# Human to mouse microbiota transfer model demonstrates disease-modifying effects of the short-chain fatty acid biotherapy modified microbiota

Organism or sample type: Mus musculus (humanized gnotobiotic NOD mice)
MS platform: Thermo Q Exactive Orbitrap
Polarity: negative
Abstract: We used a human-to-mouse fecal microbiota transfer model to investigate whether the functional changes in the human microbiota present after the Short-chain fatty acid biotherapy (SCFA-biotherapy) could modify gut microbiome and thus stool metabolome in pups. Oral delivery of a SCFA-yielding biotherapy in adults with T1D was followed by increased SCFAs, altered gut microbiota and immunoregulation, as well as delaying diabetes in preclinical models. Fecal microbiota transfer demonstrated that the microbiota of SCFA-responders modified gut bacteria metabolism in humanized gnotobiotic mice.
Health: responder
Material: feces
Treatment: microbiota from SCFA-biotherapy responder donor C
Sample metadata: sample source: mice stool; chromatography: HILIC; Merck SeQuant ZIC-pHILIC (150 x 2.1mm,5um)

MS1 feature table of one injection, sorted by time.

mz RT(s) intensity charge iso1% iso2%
177.0286 689 3.2e5 - - -
191.0559 690 1.4e6 - - -
244.0824 690 1.0e6 - - -
185.0931 690 7.3e5 - - -
740.4927 690 6.1e5 1 48 -
171.0295 690 2.9e5 - - -
223.0459 691 9.9e5 - - -
267.0478 691 6.5e5 - - -
209.0124 691 4.6e5 - - -
314.0866 691 3.5e5 - - -
346.0963 691 3.2e5 - - -
292.0496 692 8.1e5 - - -
143.0588 692 5.3e5 - - -
258.1095 692 4.6e5 - - -
193.0352 692 3.1e5 - - -
327.0717 693 1.2e6 - - -
228.0989 693 9.3e5 - - -
239.0673 693 4.2e5 - - -
172.0615 693 1.0e6 - - -
399.1519 693 7.2e5 1 23 -
313.1026 693 5.6e5 - - -
191.0197 693 3.6e5 - - -
330.0498 693 3.2e5 - - -
202.0356 694 1.7e6 1 12 -
264.0605 695 1.2e6 - - -
176.0564 695 1.0e6 - - -
186.0766 695 7.2e5 - - -
170.0571 695 6.1e5 - - -
286.0418 695 3.7e5 - - -
238.0954 695 3.7e5 - - -
146.9733 695 3.7e5 - - -
187.0248 695 3.4e5 - - -
268.0942 695 3.2e5 - - -
514.3241 696 2.1e6 1 31 -
171.0410 696 1.4e6 - - -
577.3268 696 3.9e5 - - -
413.1248 696 3.0e5 - - -
259.1298 697 2.4e6 1 14 -
216.1134 697 2.2e6 - - -
343.1623 697 1.8e6 - - -
256.1665 697 1.6e6 - - -
225.0644 697 9.3e5 - - -
121.0293 697 3.7e5 - - -
505.1562 697 3.1e5 - - -
412.1852 697 2.9e5 - - -
253.0354 698 1.1e6 1 19 -
198.0884 698 6.8e5 - - -
391.1252 698 3.9e5 - - -
254.1147 698 3.5e5 - - -
228.0515 698 3.1e5 - - -
187.1087 699 1.4e6 - - -
197.0454 699 1.2e6 - - -
193.0715 699 6.8e5 - - -
301.0503 699 6.7e5 - - -
160.0979 699 4.5e5 - - -
376.1149 699 4.5e5 - - -
445.1135 699 3.9e5 - - -
128.0352 700 2.6e6 - - -
346.0805 700 1.2e6 - - -
256.0591 700 7.4e5 - - -
202.1196 700 7.2e5 - - -
321.0608 700 3.3e5 - - -
344.1651 700 3.3e5 - - -
167.0349 700 3.2e5 - - -
187.5538 700 3.2e5 - - -
129.0192 701 1.3e6 - - -
220.0825 701 7.8e5 - - -
249.1092 701 5.5e5 - - -
147.0298 702 2.0e6 - - -
100.0403 703 3.3e5 - - -
259.0389 704 4.1e5 - - -
269.0780 705 4.8e5 - - -
211.0280 706 2.2e6 1 9 -
172.9913 706 5.7e5 - - -
247.0817 706 4.1e5 - - -
165.0555 706 4.0e5 - - -
247.0459 706 3.7e5 - - -
217.0355 706 3.7e5 - - -
263.0230 706 3.0e5 - - -
277.1291 706 2.9e5 - - -
307.0855 707 2.8e6 - - -
267.0721 707 2.6e6 - - -
153.0391 707 2.3e6 - - -
225.0990 707 1.8e6 - - -
133.0505 707 8.8e5 - - -
373.1729 707 6.2e5 - - -
289.0561 707 3.2e5 - - -
173.0078 708 8.8e5 - - -
347.1465 708 7.9e5 - - -
511.1771 708 5.0e5 - - -
344.0806 708 4.0e5 - - -
178.0437 708 3.7e5 - - -
318.0827 709 2.8e6 1 16 10
415.1725 709 3.7e5 - - -
273.1091 710 1.4e6 - - -
213.0004 710 4.6e5 - - -
230.1030 710 3.5e5 - - -
257.1256 710 3.2e5 - - -
329.1472 711 9.4e5 1 15 -
326.0601 711 4.9e5 - - -
153.5409 711 4.6e5 - - -
319.1147 712 1.1e6 - - -
274.1409 712 1.1e6 - - -
152.0294 712 5.2e5 - - -
349.1617 712 3.8e5 - - -
304.0532 713 4.6e5 - - -
515.1291 713 3.0e5 - - -
407.1573 713 2.9e5 - - -
123.9019 714 1.1e6 - - -
347.1120 714 6.4e5 - - -
87.0086 714 3.9e5 - - -
220.0394 715 1.6e6 - - -
290.1224 715 5.9e5 - - -
346.1615 715 5.4e5 - - -
237.0614 715 4.7e5 - - -
226.0387 715 4.5e5 - - -
123.0450 715 4.1e5 - - -
311.1363 715 3.8e5 - - -
181.0772 715 3.8e5 - - -
137.0758 715 3.2e5 - - -
290.1417 715 3.1e5 - - -
115.0399 715 3.0e5 - - -
292.1058 715 2.1e6 1 15 -
300.1200 715 9.1e5 - - -
298.1048 715 5.1e5 - - -
159.0662 715 3.9e5 - - -
110.0358 715 3.7e5 - - -
152.9957 715 3.4e5 - - -
453.1500 715 3.2e5 - - -
345.1295 715 3.1e5 - - -
276.1085 716 7.9e5 - - -
364.1139 716 4.6e5 - - -
220.0615 716 4.3e5 - - -
312.0698 717 1.3e6 - - -
181.0372 717 5.6e5 - - -
407.0674 717 4.4e5 - - -
232.0283 717 4.3e5 - - -
204.0372 717 4.1e5 - - -
415.1789 717 3.4e5 - - -
290.0609 717 3.1e5 - - -
334.0518 717 2.9e5 - - -
317.0812 718 1.1e6 - - -
250.0388 718 5.7e5 - - -
431.0822 719 7.9e5 - - -
425.1671 719 3.3e5 - - -
494.1265 719 3.1e5 - - -
121.0505 719 2.9e5 - - -
209.0664 720 1.6e6 - - -
353.1465 720 4.9e5 - - -
135.0449 720 4.0e5 - - -
176.0351 721 8.7e5 - - -
308.9967 721 8.2e5 - - -
187.0610 721 6.4e5 - - -
374.0699 721 6.1e5 - - -
119.0501 721 5.5e5 - - -
456.1724 721 3.9e5 - - -
371.1439 721 3.2e5 - - -
243.0255 722 1.9e6 - - -
221.0230 722 7.6e5 - - -
234.0378 722 5.2e5 - - -
363.1076 722 4.7e5 - - -
284.0435 722 4.7e5 - - -
251.0771 723 1.6e6 - - -
292.0909 723 1.1e6 - - -
178.0509 723 7.8e5 - - -
173.0568 723 7.4e5 - - -
330.9786 723 6.0e5 - - -
137.0713 723 4.1e5 - - -
256.0940 723 3.8e5 - - -
181.0286 723 3.5e5 - - -
344.1458 723 3.1e5 - - -
400.1469 723 3.0e5 - - -
173.0817 724 2.3e6 1 9 -
205.0347 724 9.6e5 - - -
179.0712 724 3.9e5 - - -
142.0620 724 2.9e5 - - -
243.1237 725 1.4e6 1 16 -
132.0301 725 5.4e5 - - -
108.0454 725 2.9e5 - - -
283.0391 725 1.8e6 - - -
225.0493 725 5.3e5 - - -
403.1460 725 2.9e5 - - -
204.0292 726 2.0e6 - - -
399.0820 726 3.2e5 - - -
252.0487 726 3.1e5 - - -
337.0951 726 2.9e5 - - -
486.1833 727 4.3e5 - - -
213.0767 727 4.1e5 - - -
255.0502 727 4.0e5 - - -
332.1465 727 3.7e5 - - -
258.1821 727 3.4e5 - - -
205.0537 727 3.0e5 - - -
323.0837 728 1.7e6 - - -
119.0348 728 1.4e6 - - -
246.0982 728 6.9e5 - - -
238.0716 728 6.2e5 - - -
185.0566 728 5.4e5 - - -
160.0401 728 5.1e5 - - -
124.0015 728 4.3e5 - - -
140.0352 728 3.2e5 - - -
